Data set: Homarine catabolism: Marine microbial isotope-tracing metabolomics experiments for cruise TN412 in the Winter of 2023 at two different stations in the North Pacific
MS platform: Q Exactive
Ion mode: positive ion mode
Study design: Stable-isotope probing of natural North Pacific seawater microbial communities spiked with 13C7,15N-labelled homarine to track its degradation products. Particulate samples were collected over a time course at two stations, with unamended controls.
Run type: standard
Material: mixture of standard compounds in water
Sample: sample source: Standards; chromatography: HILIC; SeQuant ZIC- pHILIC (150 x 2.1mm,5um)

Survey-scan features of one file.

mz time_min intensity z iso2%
199.181 1.76 3.3e4 - -
307.097 1.76 2.8e4 - -
128.107 1.77 8.4e4 - -
138.055 1.77 2.8e4 - -
137.082 1.79 2.8e5 - -
140.082 1.79 2.1e5 - -
156.138 1.79 1.9e5 - -
151.098 1.79 1.7e5 - -
136.087 1.79 1.6e5 - -
149.082 1.79 1.2e5 - -
179.093 1.79 1.2e5 - -
163.098 1.79 1.0e5 - -
112.051 1.79 8.8e4 - -
152.082 1.79 8.7e4 - -
123.067 1.79 7.9e4 - -
164.093 1.79 7.8e4 - -
123.056 1.79 6.9e4 - -
111.067 1.79 6.4e4 - -
181.109 1.79 6.2e4 - -
148.087 1.79 5.8e4 - -
167.093 1.79 5.5e4 - -
114.066 1.79 5.4e4 - -
96.056 1.79 5.2e4 - -
135.067 1.79 4.7e4 - -
139.087 1.79 4.0e4 - -
234.134 1.79 3.9e4 - -
107.061 1.79 3.1e4 - -
121.076 1.79 2.9e4 - -
110.061 1.79 2.7e4 - -
212.074 1.80 7.7e4 - -
115.087 1.80 3.7e4 - -
117.102 1.80 3.6e4 - -
105.070 1.80 3.3e4 - -
65.027 1.80 3.0e4 - -
150.027 1.80 2.8e4 - -
332.171 1.82 5.3e4 - -
122.097 1.82 4.6e4 - -
334.234 1.82 2.7e4 - -
103.087 1.85 2.5e5 - -
119.082 1.85 1.3e5 - -
350.181 1.85 7.1e4 - -
112.051 1.85 6.0e4 - -
76.040 1.85 3.3e4 - -
112.062 1.85 3.2e4 - -
139.988 1.85 3.1e4 - -
395.239 1.85 3.0e4 - -
468.390 1.85 2.6e4 - -
104.107 1.87 4.9e4 - -
152.047 1.87 3.0e4 - -
69.045 1.87 2.6e4 - -
68.050 1.88 3.5e4 - -
112.421 1.91 4.8e4 - -
143.107 1.91 3.3e4 - -
120.066 1.91 3.1e4 - -
111.039 1.91 3.1e4 - -
473.198 1.93 2.1e5 - -
130.065 1.93 6.4e4 - -
139.123 1.93 3.5e4 - -
420.146 1.93 3.4e4 - -
429.279 1.94 2.9e4 - -
492.405 1.96 2.9e4 - -
92.058 1.96 2.9e4 - -
136.112 1.97 1.6e5 - -
163.075 1.97 4.3e4 - -
171.138 1.97 3.5e4 - -
111.117 1.97 2.7e4 - -
300.202 1.99 3.8e4 - -
227.212 1.99 2.8e4 - -
474.201 2.00 4.6e4 - -
65.027 2.00 3.2e4 - -
164.093 2.00 3.0e4 - -
330.264 2.00 2.9e4 - -
107.086 2.00 2.8e4 - -
431.385 2.00 2.6e4 - -
250.051 2.02 3.5e4 - -
384.358 2.03 3.4e4 - -
239.149 2.05 3.9e4 - -
167.107 2.05 3.3e4 - -
117.091 2.06 5.5e4 - -
111.081 2.06 2.6e4 - -
166.086 2.06 2.6e4 - -
135.102 2.08 1.2e5 - -
152.128 2.08 1.1e5 - -
112.051 2.08 7.8e4 - -
111.805 2.08 5.4e4 - -
112.421 2.08 4.4e4 - -
235.081 2.08 3.2e4 - -
104.107 2.08 3.0e4 - -
117.102 2.09 3.3e4 - -
112.200 2.09 3.3e4 - -
195.123 2.11 9.3e4 - -
561.267 2.12 5.3e4 - -
312.229 2.12 5.0e4 - -
607.418 2.14 1.5e5 1 -
515.315 2.14 4.0e4 - -
213.094 2.14 3.7e4 - -
619.363 2.15 2.7e4 - -
110.061 2.17 5.0e4 - -
138.092 2.17 3.2e4 - -
520.356 2.18 1.2e5 1 -
344.316 2.18 2.6e4 - -
257.153 2.20 1.7e5 - -
560.264 2.20 1.4e5 - -
536.325 2.20 1.0e5 - -
112.175 2.20 8.6e4 - -
181.026 2.20 6.1e4 - -
112.051 2.21 7.4e4 - -
583.339 2.21 5.2e4 - -
217.089 2.21 4.1e4 - -
215.070 2.21 3.3e4 - -
500.285 2.21 3.3e4 - -
149.117 2.21 3.3e4 - -
97.065 2.21 3.1e4 - -
75.100 2.23 6.1e4 - -
97.089 2.23 4.0e4 - -
365.207 2.23 3.2e4 - -
207.018 2.23 2.8e4 - -
66.035 2.25 3.3e4 - -
431.385 2.25 2.7e4 - -
308.134 2.26 7.2e4 - -
153.139 2.26 4.0e4 - -
429.279 2.26 3.4e4 - -
199.181 2.26 2.9e4 - -
84.056 2.28 2.5e5 - -
151.097 2.28 2.3e5 - -
163.098 2.28 2.1e5 - -
149.082 2.28 1.8e5 - -
202.109 2.28 1.4e5 - -
232.119 2.28 1.4e5 - -
154.098 2.28 1.3e5 - -
108.056 2.28 1.3e5 - -
152.082 2.28 1.3e5 - -
167.093 2.28 1.3e5 - -
165.114 2.28 1.1e5 - -
138.066 2.28 1.1e5 - -
127.087 2.28 1.1e5 - -
126.066 2.28 9.9e4 - -
243.088 2.28 9.9e4 - -
148.087 2.28 9.0e4 - -
109.076 2.28 8.6e4 - -
290.124 2.28 8.1e4 - -
138.103 2.28 6.8e4 - -
156.077 2.28 6.6e4 - -
246.134 2.28 5.6e4 - -
135.067 2.28 5.6e4 - -
107.061 2.28 5.4e4 - -
353.193 2.28 5.3e4 - -
234.135 2.28 5.2e4 - -
84.045 2.28 4.7e4 - -
306.181 2.28 4.7e4 - -
236.114 2.28 4.7e4 - -
93.045 2.28 4.4e4 - -
206.140 2.28 4.4e4 - -
138.055 2.28 3.8e4 - -
168.123 2.28 3.8e4 - -
230.140 2.28 3.7e4 - -
157.097 2.28 3.3e4 - -
139.123 2.28 3.2e4 - -
121.076 2.28 3.1e4 - -
141.102 2.28 2.9e4 - -
202.180 2.28 2.9e4 - -
336.129 2.29 2.3e5 1 -
318.119 2.29 1.6e5 - -
381.187 2.29 9.5e4 - -
261.121 2.29 9.2e4 - -
193.134 2.29 8.5e4 - -
315.301 2.29 8.1e4 - -
228.123 2.29 7.4e4 - -
256.166 2.29 5.8e4 - -
148.061 2.29 5.3e4 - -
211.108 2.29 4.6e4 - -
130.061 2.29 4.3e4 - -
215.164 2.29 3.1e4 - -
183.102 2.29 3.0e4 - -
100.076 2.31 2.3e5 - -
112.051 2.31 7.1e4 - -
119.082 2.31 5.9e4 - -
162.985 2.31 3.4e4 - -
154.086 2.31 3.0e4 - -
330.264 2.31 2.9e4 - -
191.111 2.31 2.9e4 - -
193.095 2.32 4.9e4 - -
121.958 2.32 3.1e4 - -
139.050 2.34 2.0e5 - -
142.086 2.34 1.9e5 - -
225.207 2.34 1.4e5 - -
142.939 2.34 1.0e5 - -
136.062 2.34 9.6e4 - -
230.248 2.34 8.4e4 - -
354.027 2.34 5.1e4 - -
89.108 2.34 4.1e4 - -
202.997 2.34 3.1e4 - -
172.097 2.34 2.8e4 - -
143.049 2.34 2.7e4 - -
222.911 2.34 2.7e4 - -
204.087 2.35 1.8e5 - -
141.051 2.35 1.6e5 - -
97.992 2.35 1.3e5 - -
139.018 2.35 1.0e5 - -
119.090 2.35 6.3e4 - -
